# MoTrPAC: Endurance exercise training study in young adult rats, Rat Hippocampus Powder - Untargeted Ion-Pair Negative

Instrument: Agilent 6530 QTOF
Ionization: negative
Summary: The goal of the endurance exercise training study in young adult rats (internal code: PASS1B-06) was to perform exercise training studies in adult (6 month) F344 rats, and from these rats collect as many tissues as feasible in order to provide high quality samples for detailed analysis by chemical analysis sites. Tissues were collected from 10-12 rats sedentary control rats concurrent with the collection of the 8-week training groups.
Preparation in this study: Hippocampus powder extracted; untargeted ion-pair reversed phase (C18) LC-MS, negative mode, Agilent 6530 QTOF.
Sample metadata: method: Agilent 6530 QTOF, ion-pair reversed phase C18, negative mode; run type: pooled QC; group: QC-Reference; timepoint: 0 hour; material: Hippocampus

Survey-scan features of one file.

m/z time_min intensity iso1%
638.965 0.50 1.2e3 -
680.961 0.50 1.0e3 -
612.910 0.50 1.0e3 -
696.906 0.50 8.7e2 -
658.900 0.50 7.3e2 -
736.897 0.51 8.2e2 -
618.919 0.51 8.2e2 -
558.965 0.53 9.9e2 -
538.998 0.53 9.8e2 -
550.886 0.55 9.2e2 -
562.986 0.56 1.0e3 -
720.967 0.56 8.0e2 -
658.941 0.56 7.5e2 -
756.944 0.56 6.6e2 -
621.001 0.56 6.5e2 -
654.897 0.56 6.0e2 -
468.885 0.58 7.9e2 -
618.912 0.60 7.6e2 -
690.914 0.60 6.8e2 -
628.875 0.60 6.3e2 -
616.924 0.61 1.2e3 -
692.913 0.61 9.1e2 -
510.933 0.61 7.0e2 -
712.885 0.61 7.0e2 -
776.910 0.61 6.4e2 -
957.968 0.63 6.3e2 -
540.973 0.66 1.2e3 -
804.948 0.66 6.4e2 -
592.941 0.68 1.1e3 -
374.993 0.68 7.4e2 -
716.934 0.68 7.1e2 -
858.913 0.68 7.0e2 -
704.975 0.68 6.9e2 -
534.916 0.70 9.2e2 -
61.989 0.70 8.1e2 -
416.979 0.70 7.4e2 -
552.883 0.71 1.1e3 -
532.920 0.71 1.0e3 -
612.902 0.71 1.0e3 -
1040.034 0.73 6.5e2 -
512.931 0.73 6.0e2 -
700.923 0.75 8.2e2 -
616.917 0.76 1.3e3 -
722.948 0.76 6.8e2 -
158.939 0.80 1.1e3 -
540.969 0.80 8.5e2 -
576.936 0.80 7.8e2 -
558.965 0.81 8.9e2 -
774.919 0.81 6.8e2 -
694.909 0.83 9.5e2 -
610.909 0.83 9.4e2 -
692.912 0.83 8.9e2 -
676.940 0.83 6.3e2 -
638.967 0.85 9.4e2 -
636.876 0.85 7.5e2 -
456.996 0.86 7.8e2 -
474.966 0.88 1.1e3 -
1038.932 0.88 1.0e3 -
574.959 0.88 9.8e2 -
640.946 0.88 6.2e2 -
656.952 0.90 1.0e3 -
610.902 0.90 9.8e2 -
682.957 0.90 9.6e2 -
716.925 0.90 6.9e2 -
614.921 0.93 6.7e2 -
604.970 0.93 6.0e2 -
636.893 0.95 6.8e2 -
594.937 0.95 6.7e2 -
480.982 1.00 2.3e3 -
644.990 1.00 2.3e3 -
1194.986 1.01 2.3e3 -
1105.002 1.01 2.1e3 -
1055.983 1.01 1.8e3 -
1151.980 1.01 1.8e3 -
1013.970 1.01 1.7e3 -
965.992 1.01 1.4e3 -
658.955 1.01 1.2e3 -
986.974 1.05 2.3e3 -
904.972 1.05 2.0e3 -
1018.509 1.06 2.3e3 -
1136.003 1.06 1.3e3 -
981.094 1.08 2.4e3 -
637.113 1.08 2.3e3 -
997.068 1.08 2.1e3 -
944.503 1.08 2.0e3 -
1092.518 1.08 1.9e3 -
902.997 1.08 1.9e3 -
1174.511 1.08 1.9e3 -
1010.532 1.08 1.8e3 -
1035.499 1.08 1.7e3 -
960.477 1.08 1.5e3 -
918.975 1.08 1.4e3 -
876.908 1.10 2.4e3 -
751.063 1.10 2.4e3 -
1042.478 1.10 2.4e3 -
993.492 1.10 2.2e3 77
1057.954 1.10 2.2e3 -
614.925 1.10 2.2e3 -
1063.098 1.10 1.9e3 -
1098.955 1.10 1.9e3 -
